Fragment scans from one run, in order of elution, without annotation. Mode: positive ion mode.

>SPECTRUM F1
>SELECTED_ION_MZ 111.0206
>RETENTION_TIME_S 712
#|MZ|int
1|78.999|46
2|88.005|100
3|89.001|35
4|97.010|59
5|100.012|61
6|101.009|24

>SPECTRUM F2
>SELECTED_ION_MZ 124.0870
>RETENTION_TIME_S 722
#|MZ|int
1|123.055|93
2|123.091|18
3|124.039|100
4|124.087|81
5|124.111|5

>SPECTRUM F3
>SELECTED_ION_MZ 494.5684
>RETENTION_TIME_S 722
#|MZ|int
1|155.026|1
2|158.852|1
3|249.061|1
4|256.844|1
5|354.182|1
6|363.186|1
7|474.332|3
8|475.325|1
9|490.204|1
10|494.567|100

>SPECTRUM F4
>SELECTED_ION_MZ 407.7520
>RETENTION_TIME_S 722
#|MZ|int
1|86.096|71
2|124.998|49
3|155.003|42
4|174.988|53
5|181.028|95
6|184.072|69
7|185.011|56
8|225.046|43
9|337.165|100
10|338.164|50

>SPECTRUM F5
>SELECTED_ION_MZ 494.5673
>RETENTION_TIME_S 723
#|MZ|int
1|158.107|1
2|243.287|2
3|271.835|1
4|346.091|2
5|363.214|1
6|433.185|1
7|492.005|2
8|492.323|2
9|492.536|2
10|494.568|100

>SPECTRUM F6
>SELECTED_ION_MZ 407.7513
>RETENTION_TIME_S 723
#|MZ|int
1|86.097|46
2|131.000|26
3|156.998|27
4|165.021|28
5|169.009|50
6|184.070|45
7|229.039|39
8|337.167|100
9|338.169|77
10|407.749|33

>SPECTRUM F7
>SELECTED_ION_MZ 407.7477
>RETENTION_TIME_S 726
#|MZ|int
1|150.983|38
2|163.016|51
3|165.000|32
4|167.037|27
5|169.005|31
6|184.075|31
7|225.044|34
8|337.165|100
9|338.172|30
10|358.705|32

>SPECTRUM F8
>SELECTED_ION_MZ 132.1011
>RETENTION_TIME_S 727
#|MZ|int
1|86.097|68
2|123.957|6
3|132.100|100

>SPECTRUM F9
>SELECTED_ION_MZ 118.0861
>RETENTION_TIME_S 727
#|MZ|int
1|112.953|14
2|118.086|100

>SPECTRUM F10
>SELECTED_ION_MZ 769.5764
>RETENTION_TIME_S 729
#|MZ|int
1|146.984|9
2|184.073|100
3|185.076|7
4|625.514|9
5|627.535|7
6|709.511|12
7|758.571|9
8|766.566|18
9|767.568|8
10|769.580|17

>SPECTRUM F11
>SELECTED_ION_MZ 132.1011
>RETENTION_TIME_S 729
#|MZ|int
1|86.095|100
2|87.098|17
3|88.005|17
4|97.007|10
5|98.008|16
6|117.957|9
7|132.099|94

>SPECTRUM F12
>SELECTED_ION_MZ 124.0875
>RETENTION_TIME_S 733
#|MZ|int
1|115.967|4
2|124.087|100

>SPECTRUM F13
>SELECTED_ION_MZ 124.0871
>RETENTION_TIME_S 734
#|MZ|int
1|80.051|15
2|83.059|4
3|121.140|3
4|124.089|100

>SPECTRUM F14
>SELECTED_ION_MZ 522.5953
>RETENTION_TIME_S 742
#|MZ|int
1|89.059|3
2|250.251|12
3|268.265|2
4|271.319|2
5|283.127|2
6|450.261|2
7|506.495|7
8|507.492|5
9|520.578|7
10|522.597|100

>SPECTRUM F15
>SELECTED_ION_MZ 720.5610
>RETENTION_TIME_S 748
#|MZ|int
1|125.000|3
2|184.074|100
3|185.077|6
4|551.335|2
5|663.456|3
6|717.569|5
7|718.567|4
8|720.556|27

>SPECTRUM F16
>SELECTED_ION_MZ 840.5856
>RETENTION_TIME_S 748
#|MZ|int
1|184.074|100
2|652.542|11
3|682.634|16
4|778.610|11
5|781.519|27
6|836.615|20
7|837.614|11
8|837.684|28
9|838.680|12
10|840.590|50

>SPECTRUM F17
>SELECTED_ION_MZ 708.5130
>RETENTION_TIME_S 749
#|MZ|int
1|184.075|100
2|439.206|44
3|440.214|21
4|495.268|73
5|551.329|49
6|564.539|20
7|607.393|57
8|663.453|51
9|706.553|25
10|708.516|64

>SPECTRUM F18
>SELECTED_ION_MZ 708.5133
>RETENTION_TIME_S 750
#|MZ|int
1|184.075|82
2|383.147|36
3|439.202|79
4|440.212|24
5|495.269|61
6|551.330|74
7|607.394|48
8|663.456|100
9|706.553|25
10|708.510|67

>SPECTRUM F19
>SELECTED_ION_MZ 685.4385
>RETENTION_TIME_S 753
#|MZ|int
1|184.072|3
2|229.077|3
3|364.174|3
4|366.213|3
5|439.201|6
6|496.264|5
7|518.797|3
8|665.449|6
9|683.419|3
10|685.435|100

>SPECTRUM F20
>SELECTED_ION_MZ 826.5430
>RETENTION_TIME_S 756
#|MZ|int
1|146.981|18
2|184.073|100
3|643.476|11
4|647.506|19
5|648.500|6
6|767.468|9
7|771.500|9
8|808.580|8
9|824.611|11
10|826.537|30

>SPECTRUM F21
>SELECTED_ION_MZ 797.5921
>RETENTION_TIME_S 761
#|MZ|int
1|124.999|3
2|184.074|100
3|185.077|10
4|652.540|24
5|653.542|18
6|654.546|4
7|793.596|13
8|794.583|14
9|795.563|5
10|797.587|8

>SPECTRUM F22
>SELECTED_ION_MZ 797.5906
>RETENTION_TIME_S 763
#|MZ|int
1|125.002|3
2|184.074|100
3|185.076|8
4|652.542|11
5|653.547|11
6|654.550|2
7|793.577|9
8|794.579|7
9|795.583|4
10|797.587|13

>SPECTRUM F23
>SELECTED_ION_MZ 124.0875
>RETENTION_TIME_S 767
#|MZ|int
1|123.055|51
2|123.093|7
3|123.904|2
4|123.998|5
5|124.014|3
6|124.041|53
7|124.087|100

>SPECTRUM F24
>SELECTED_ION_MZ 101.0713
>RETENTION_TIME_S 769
#|MZ|int
1|84.045|10
2|101.071|100

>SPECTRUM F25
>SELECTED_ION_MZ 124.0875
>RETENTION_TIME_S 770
#|MZ|int
1|80.045|3
2|124.087|100

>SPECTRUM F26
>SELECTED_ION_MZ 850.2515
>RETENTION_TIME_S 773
#|MZ|int
1|184.073|100
2|223.066|46
3|281.053|74
4|285.017|50
5|299.065|53
6|355.071|77
7|359.027|47
8|371.103|94
9|445.120|37
10|850.250|50

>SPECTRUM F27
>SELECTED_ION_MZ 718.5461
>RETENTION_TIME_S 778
#|MZ|int
1|135.117|4
2|184.074|100
3|185.078|8
4|308.289|4
5|339.289|3
6|577.520|38
7|578.521|18
8|715.537|9
9|716.556|12
10|718.544|24

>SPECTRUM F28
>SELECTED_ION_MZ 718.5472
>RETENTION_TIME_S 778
#|MZ|int
1|125.001|5
2|184.073|100
3|185.079|11
4|282.276|3
5|313.277|3
6|577.518|54
7|578.523|25
8|579.526|5
9|715.535|5
10|716.557|9

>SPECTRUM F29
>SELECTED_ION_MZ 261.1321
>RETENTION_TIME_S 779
#|MZ|int
1|123.105|9
2|161.095|11
3|206.116|9
4|215.880|6
5|230.872|9
6|261.133|100

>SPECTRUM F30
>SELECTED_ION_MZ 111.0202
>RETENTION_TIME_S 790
#|MZ|int
1|78.997|19
2|79.998|13
3|80.055|17
4|88.004|100
5|89.003|26
6|97.009|62
7|98.009|43
8|100.013|61
9|101.010|14
10|109.017|13

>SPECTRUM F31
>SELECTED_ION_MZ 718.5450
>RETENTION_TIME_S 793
#|MZ|int
1|104.105|2
2|125.001|3
3|184.074|100
4|185.078|6
5|313.276|2
6|575.509|2
7|577.519|62
8|578.524|26
9|579.521|4
10|716.558|2

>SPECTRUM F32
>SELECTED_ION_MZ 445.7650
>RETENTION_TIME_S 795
#|MZ|int
1|161.902|40
2|163.012|51
3|167.001|44
4|184.075|100
5|198.996|54
6|205.045|45
7|217.023|46
8|235.068|44
9|273.072|44
10|374.239|41

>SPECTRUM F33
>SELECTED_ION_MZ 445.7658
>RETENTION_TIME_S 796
#|MZ|int
1|166.063|30
2|181.028|33
3|184.073|100
4|189.007|33
5|211.028|31
6|215.021|35
7|315.090|36
8|371.698|39
9|382.170|69
10|385.172|36

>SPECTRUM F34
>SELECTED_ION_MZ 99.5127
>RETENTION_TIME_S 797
#|MZ|int
1|76.999|9
2|78.999|19
3|79.994|11
4|83.998|11
5|84.995|8
6|88.005|59
7|89.001|27
8|97.010|100
9|98.007|18

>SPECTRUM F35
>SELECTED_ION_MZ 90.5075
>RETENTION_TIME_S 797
#|MZ|int
1|74.998|6
2|79.000|32
3|79.021|8
4|79.996|17
5|83.997|19
6|86.999|5
7|87.910|5
8|88.004|100
9|88.091|3
10|89.003|32

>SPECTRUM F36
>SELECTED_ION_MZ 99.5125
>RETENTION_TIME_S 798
#|MZ|int
1|74.936|8
2|79.000|69
3|79.997|28
4|87.002|8
5|88.004|78
6|90.092|10
7|96.005|8
8|97.010|100
9|97.932|8
10|98.004|30

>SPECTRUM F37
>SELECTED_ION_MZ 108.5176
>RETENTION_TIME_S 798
#|MZ|int
1|78.002|6
2|88.004|41
3|97.008|12
4|98.014|100
5|98.100|7

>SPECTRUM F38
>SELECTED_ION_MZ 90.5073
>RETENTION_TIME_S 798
#|MZ|int
1|79.000|11
2|87.005|7
3|87.066|5
4|87.973|3
5|88.005|100
6|88.056|3

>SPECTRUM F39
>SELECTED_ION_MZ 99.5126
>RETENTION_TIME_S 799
#|MZ|int
1|78.964|3
2|79.000|21
3|79.999|10
4|87.963|4
5|88.005|100
6|89.003|19
7|96.011|5
8|97.010|66
9|98.008|9

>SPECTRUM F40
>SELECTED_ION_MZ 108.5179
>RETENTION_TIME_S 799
#|MZ|int
1|77.998|29
2|86.005|30
3|87.005|86
4|88.005|36
5|89.010|26
6|89.101|13
7|92.018|32
8|96.010|60
9|98.015|100
10|101.022|35

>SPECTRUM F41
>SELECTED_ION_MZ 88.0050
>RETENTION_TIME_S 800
#|MZ|int
1|78.002|100
2|88.006|88

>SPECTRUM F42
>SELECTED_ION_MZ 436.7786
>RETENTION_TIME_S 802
#|MZ|int
1|86.097|10
2|163.016|14
3|184.072|10
4|359.244|5
5|367.196|100
6|368.198|27
7|405.766|6
8|416.760|4
9|417.764|6
10|436.779|43

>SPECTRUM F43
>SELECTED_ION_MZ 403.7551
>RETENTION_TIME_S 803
#|MZ|int
1|136.931|19
2|154.942|12
3|343.196|33
4|344.205|15
5|361.206|12
6|367.195|89
7|368.200|30
8|401.739|22
9|402.238|22
10|403.759|100

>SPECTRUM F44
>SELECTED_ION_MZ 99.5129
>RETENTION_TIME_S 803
#|MZ|int
1|78.003|9
2|78.997|28
3|87.005|100
4|87.991|8
5|88.006|36
6|88.028|7
7|91.005|8
8|96.008|28
9|97.011|16
10|98.007|8

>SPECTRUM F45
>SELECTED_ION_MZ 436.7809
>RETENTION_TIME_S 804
#|MZ|int
1|86.098|9
2|118.919|4
3|163.013|3
4|184.074|10
5|367.195|100
6|368.200|17
7|371.185|4
8|416.762|6
9|418.262|3
10|436.782|30

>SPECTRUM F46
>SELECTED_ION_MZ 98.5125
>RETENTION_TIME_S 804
#|MZ|int
1|78.006|23
2|81.959|30
3|86.020|21
4|87.006|100
5|87.088|15
6|87.117|15
7|88.006|62
8|89.000|32
9|96.011|44
10|97.009|40

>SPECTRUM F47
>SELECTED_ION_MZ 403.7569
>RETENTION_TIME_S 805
#|MZ|int
1|123.119|14
2|136.933|18
3|178.924|12
4|319.202|20
5|343.198|70
6|344.197|27
7|361.214|29
8|367.196|100
9|368.201|11
10|401.740|26

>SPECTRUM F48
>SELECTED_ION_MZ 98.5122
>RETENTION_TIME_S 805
#|MZ|int
1|77.997|27
2|79.001|22
3|82.996|10
4|86.006|10
5|87.004|100
6|88.005|41
7|88.025|12
8|96.009|33
9|96.999|9
10|97.008|10

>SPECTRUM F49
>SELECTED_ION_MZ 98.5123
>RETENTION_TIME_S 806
#|MZ|int
1|77.999|27
2|81.960|14
3|86.003|18
4|87.005|100
5|88.006|20
6|89.964|12
7|94.009|13
8|96.010|19
9|97.009|9

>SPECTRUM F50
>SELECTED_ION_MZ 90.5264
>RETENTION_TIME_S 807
#|MZ|int
1|78.000|17
2|79.000|4
3|79.017|4
4|82.996|6
5|83.997|2
6|87.004|100
7|88.005|17
8|88.024|3
9|89.003|5
10|89.025|4

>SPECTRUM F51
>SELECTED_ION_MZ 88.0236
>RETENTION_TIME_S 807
#|MZ|int
1|76.009|17
2|77.000|51
3|77.999|100
4|84.004|17
5|86.006|43

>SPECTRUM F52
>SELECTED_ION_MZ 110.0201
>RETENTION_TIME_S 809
#|MZ|int
1|78.000|27
2|86.006|8
3|87.004|100
4|88.004|7
5|90.009|4
6|96.009|32
7|97.009|9
8|98.015|8
9|99.013|39
10|99.948|4

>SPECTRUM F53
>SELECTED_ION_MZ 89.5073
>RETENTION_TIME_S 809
#|MZ|int
1|77.001|3
2|77.999|35
3|79.023|3
4|82.995|3
5|86.006|14
6|87.004|100
7|88.005|3

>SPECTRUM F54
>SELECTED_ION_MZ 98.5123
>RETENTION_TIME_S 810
#|MZ|int
1|77.000|6
2|77.999|29
3|82.997|19
4|86.006|19
5|87.005|100
6|88.004|14
7|89.964|5
8|90.030|5
9|96.009|69
10|97.011|14

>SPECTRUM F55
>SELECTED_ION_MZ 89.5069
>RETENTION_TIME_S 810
#|MZ|int
1|77.999|30
2|82.997|6
3|86.008|3
4|87.004|100
5|88.003|4

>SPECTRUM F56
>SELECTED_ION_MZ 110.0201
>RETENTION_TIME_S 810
#|MZ|int
1|77.001|4
2|78.000|32
3|82.997|12
4|86.007|9
5|87.004|100
6|96.009|39
7|98.016|6
8|99.013|41
9|99.949|4
10|110.019|9

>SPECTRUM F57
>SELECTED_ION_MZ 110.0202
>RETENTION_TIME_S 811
#|MZ|int
1|77.999|34
2|82.997|5
3|86.007|9
4|87.004|100
5|88.003|7
6|90.009|5
7|96.010|32
8|97.006|3
9|99.013|30
10|99.946|4

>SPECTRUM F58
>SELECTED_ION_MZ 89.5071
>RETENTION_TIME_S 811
#|MZ|int
1|77.002|4
2|77.999|24
3|82.998|6
4|86.007|6
5|87.004|100
6|88.005|4

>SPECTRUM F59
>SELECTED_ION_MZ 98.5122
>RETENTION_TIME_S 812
#|MZ|int
1|77.000|4
2|78.000|13
3|78.997|5
4|79.997|5
5|84.995|6
6|87.004|100
7|88.004|11
8|89.008|4
9|96.009|45
10|97.010|14

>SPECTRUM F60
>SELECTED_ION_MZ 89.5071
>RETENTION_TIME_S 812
#|MZ|int
1|77.002|4
2|77.999|20
3|82.996|6
4|86.006|8
5|87.004|100
6|88.005|5

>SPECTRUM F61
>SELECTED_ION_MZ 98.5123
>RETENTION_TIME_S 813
#|MZ|int
1|77.999|13
2|82.997|8
3|86.007|8
4|87.004|100
5|88.005|7
6|90.947|3
7|95.012|7
8|96.010|17

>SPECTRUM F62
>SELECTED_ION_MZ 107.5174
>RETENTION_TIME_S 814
#|MZ|int
1|75.010|10
2|77.000|60
3|86.007|100
4|87.010|14
5|88.956|19
6|93.020|54
7|97.016|21
8|100.943|11
9|100.991|9
10|105.029|22

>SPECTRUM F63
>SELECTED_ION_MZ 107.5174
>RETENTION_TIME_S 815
#|MZ|int
1|76.999|27
2|86.006|100
3|86.024|45
4|87.005|77
5|89.021|34
6|92.011|32
7|95.015|51
8|95.030|23
9|105.041|33

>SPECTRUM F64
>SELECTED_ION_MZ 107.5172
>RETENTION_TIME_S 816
#|MZ|int
1|82.001|24
2|82.014|21
3|82.982|23
4|85.016|27
5|85.975|32
6|86.007|100
7|87.005|35
8|88.025|28
9|90.990|33
10|95.012|92

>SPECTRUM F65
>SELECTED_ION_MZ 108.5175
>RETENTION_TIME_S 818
#|MZ|int
1|77.000|7
2|77.999|38
3|82.997|5
4|86.006|8
5|87.005|100
6|95.012|4
7|96.010|33
8|99.014|4
9|99.948|7
10|105.014|4

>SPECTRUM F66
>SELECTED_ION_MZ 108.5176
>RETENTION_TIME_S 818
#|MZ|int
1|77.000|2
2|77.999|29
3|82.997|11
4|86.006|8
5|87.005|100
6|88.005|2
7|95.013|5
8|96.010|16
9|99.947|6

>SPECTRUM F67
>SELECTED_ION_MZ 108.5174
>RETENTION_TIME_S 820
#|MZ|int
1|77.002|6
2|77.999|41
3|82.997|8
4|86.006|11
5|87.004|100
6|96.009|26
7|99.948|13

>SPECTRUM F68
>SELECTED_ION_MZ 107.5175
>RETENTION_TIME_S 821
#|MZ|int
1|77.003|19
2|77.999|12
3|84.016|11
4|86.007|100
5|87.004|5
6|93.022|10
7|96.012|10
8|97.953|10
9|98.995|8
10|104.020|8

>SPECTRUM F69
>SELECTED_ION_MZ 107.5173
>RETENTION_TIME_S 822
#|MZ|int
1|75.010|10
2|77.001|19
3|81.998|9
4|86.007|100
5|87.005|20
6|90.950|9
7|93.021|14
8|95.010|14
9|97.017|8
10|105.030|21

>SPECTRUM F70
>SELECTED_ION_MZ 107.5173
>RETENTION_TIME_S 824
#|MZ|int
1|76.999|25
2|82.995|14
3|86.007|100
4|87.004|36
5|90.949|14
6|97.956|16
7|99.016|18
8|104.021|16

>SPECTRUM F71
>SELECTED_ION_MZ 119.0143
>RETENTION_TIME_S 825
#|MZ|int
1|86.942|11
2|87.005|19
3|88.980|12
4|99.009|14
5|99.067|17
6|108.016|100
7|112.975|16
8|113.957|15
9|115.998|14
10|117.015|11

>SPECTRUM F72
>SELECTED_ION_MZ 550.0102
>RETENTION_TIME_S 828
#|MZ|int
1|115.958|44
2|133.970|14
3|166.938|9
4|229.929|15
5|525.987|11
6|526.498|10
7|526.994|100
8|527.494|43
9|527.995|14
10|538.494|10

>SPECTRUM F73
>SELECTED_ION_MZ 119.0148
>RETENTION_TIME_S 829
#|MZ|int
1|76.934|20
2|97.969|23
3|105.938|21
4|108.016|100
5|109.019|39
6|112.980|37
7|113.965|37
8|114.953|18
9|116.018|23
10|119.015|26

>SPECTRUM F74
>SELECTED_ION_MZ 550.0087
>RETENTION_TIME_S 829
#|MZ|int
1|115.957|16
2|184.951|9
3|407.333|5
4|517.986|6
5|526.511|4
6|526.993|100
7|527.496|25
8|527.990|7
9|529.991|7
10|547.729|5

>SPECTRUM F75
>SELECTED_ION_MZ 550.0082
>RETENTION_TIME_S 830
#|MZ|int
1|113.963|4
2|115.958|10
3|133.970|16
4|489.940|4
5|517.993|4
6|525.998|7
7|526.996|100
8|527.495|32
9|527.995|15
10|538.499|8

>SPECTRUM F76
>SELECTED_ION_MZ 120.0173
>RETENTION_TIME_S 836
#|MZ|int
1|88.020|6
2|97.009|7
3|99.009|11
4|108.016|100
5|110.013|8
6|111.972|12
7|112.978|23
8|113.964|21
9|116.959|5
10|118.017|6

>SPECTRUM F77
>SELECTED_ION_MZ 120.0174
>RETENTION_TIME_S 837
#|MZ|int
1|88.952|8
2|89.963|9
3|97.021|12
4|99.008|12
5|108.016|100
6|109.018|12
7|113.932|8
8|113.964|52
9|114.957|9
10|117.016|13

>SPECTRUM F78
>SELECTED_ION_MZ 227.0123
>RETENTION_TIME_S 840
#|MZ|int
1|84.959|14
2|98.973|31
3|113.966|100
4|116.986|26
5|125.988|34
6|140.003|63
7|157.991|71
8|158.015|47
9|185.987|97
10|191.120|17

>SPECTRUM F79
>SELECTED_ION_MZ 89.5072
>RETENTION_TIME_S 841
#|MZ|int
1|77.999|27
2|82.996|8
3|86.008|13
4|87.004|100

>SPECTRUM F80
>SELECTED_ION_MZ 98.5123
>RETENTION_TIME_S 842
#|MZ|int
1|77.999|29
2|82.997|12
3|86.008|11
4|87.004|100
5|88.005|13
6|89.012|10
7|90.948|9
8|91.004|4
9|96.009|19
10|97.009|7

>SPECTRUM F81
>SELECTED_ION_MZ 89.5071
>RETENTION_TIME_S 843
#|MZ|int
1|77.999|18
2|82.997|4
3|86.007|7
4|87.005|100

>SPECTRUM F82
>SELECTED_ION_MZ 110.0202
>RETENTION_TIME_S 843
#|MZ|int
1|77.999|31
2|82.996|9
3|87.005|100
4|88.005|5
5|90.008|4
6|96.010|30
7|97.004|5
8|98.014|11
9|99.014|34
10|99.949|4

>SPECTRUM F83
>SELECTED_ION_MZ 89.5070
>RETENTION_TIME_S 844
#|MZ|int
1|77.002|5
2|77.998|24
3|81.940|2
4|81.999|3
5|82.998|6
6|86.005|4
7|87.004|100

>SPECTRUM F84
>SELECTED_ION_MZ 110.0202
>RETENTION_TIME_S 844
#|MZ|int
1|77.999|21
2|82.997|10
3|87.005|100
4|88.004|4
5|90.950|3
6|96.009|28
7|98.014|12
8|99.013|31
9|99.948|5
10|105.015|4

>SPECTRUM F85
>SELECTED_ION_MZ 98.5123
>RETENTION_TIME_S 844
#|MZ|int
1|77.999|19
2|82.997|5
3|86.008|3
4|87.005|100
5|88.003|7
6|88.951|3
7|90.008|3
8|95.011|10
9|96.009|45
10|97.010|15

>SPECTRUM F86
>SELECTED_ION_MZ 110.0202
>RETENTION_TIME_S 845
#|MZ|int
1|78.000|29
2|82.997|6
3|86.007|12
4|87.004|100
5|88.004|6
6|90.989|5
7|96.009|44
8|98.015|8
9|99.012|37
10|110.019|5

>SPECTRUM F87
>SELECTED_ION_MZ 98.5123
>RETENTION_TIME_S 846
#|MZ|int
1|77.002|4
2|77.999|32
3|87.004|100
4|88.951|3
5|90.006|6
6|90.944|4
7|96.011|33
8|97.001|4

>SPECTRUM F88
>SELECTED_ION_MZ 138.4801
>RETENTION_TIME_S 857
#|MZ|int
1|79.021|26
2|95.973|25
3|98.975|100
4|99.948|34
5|100.942|25
6|116.986|55
7|117.940|29
8|120.997|39
9|121.039|26
10|126.025|33

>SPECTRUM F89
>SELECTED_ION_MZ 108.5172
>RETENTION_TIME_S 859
#|MZ|int
1|78.000|12
2|82.992|13
3|87.004|100
4|95.012|12
5|96.010|21
6|97.003|8
7|97.985|13
8|99.946|17
9|101.019|10

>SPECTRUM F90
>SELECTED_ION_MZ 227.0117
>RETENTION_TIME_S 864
#|MZ|int
1|98.975|23
2|113.963|22
3|116.988|31
4|131.975|26
5|140.002|100
6|158.011|90
7|181.007|25
8|184.945|21
9|185.985|21
10|204.020|44

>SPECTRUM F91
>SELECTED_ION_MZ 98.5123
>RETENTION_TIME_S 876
#|MZ|int
1|87.004|100
2|88.952|20
3|96.014|28

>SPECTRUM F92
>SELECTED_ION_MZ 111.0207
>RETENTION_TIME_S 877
#|MZ|int
1|75.009|9
2|78.001|12
3|87.004|100
4|88.005|20
5|90.007|16
6|96.010|25
7|97.007|8
8|99.945|20

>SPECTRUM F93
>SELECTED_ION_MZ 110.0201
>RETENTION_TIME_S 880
#|MZ|int
1|77.999|62
2|82.995|44
3|83.997|30
4|87.004|100
5|87.070|44
6|96.011|46
7|99.012|83
8|107.018|40

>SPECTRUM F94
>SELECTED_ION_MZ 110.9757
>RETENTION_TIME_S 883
#|MZ|int
1|87.003|59
2|96.011|78
3|97.010|100
4|98.974|26
5|99.013|99
6|101.011|39

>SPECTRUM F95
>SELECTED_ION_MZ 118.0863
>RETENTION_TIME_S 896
#|MZ|int
1|98.978|32
2|113.962|9
3|118.086|100

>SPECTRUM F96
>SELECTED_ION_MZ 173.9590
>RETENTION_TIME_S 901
#|MZ|int
1|90.948|26
2|98.976|33
3|111.986|35
4|129.996|20
5|131.935|19
6|131.952|23
7|132.958|82
8|142.955|66
9|150.969|47
10|155.976|100

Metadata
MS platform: maXis
Study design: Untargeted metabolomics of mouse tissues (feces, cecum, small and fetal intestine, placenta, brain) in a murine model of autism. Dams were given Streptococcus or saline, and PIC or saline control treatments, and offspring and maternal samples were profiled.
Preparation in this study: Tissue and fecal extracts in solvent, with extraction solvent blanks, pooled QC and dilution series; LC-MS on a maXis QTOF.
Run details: run type: pooled QC
Project: CalTech murine model autism study
Keywords: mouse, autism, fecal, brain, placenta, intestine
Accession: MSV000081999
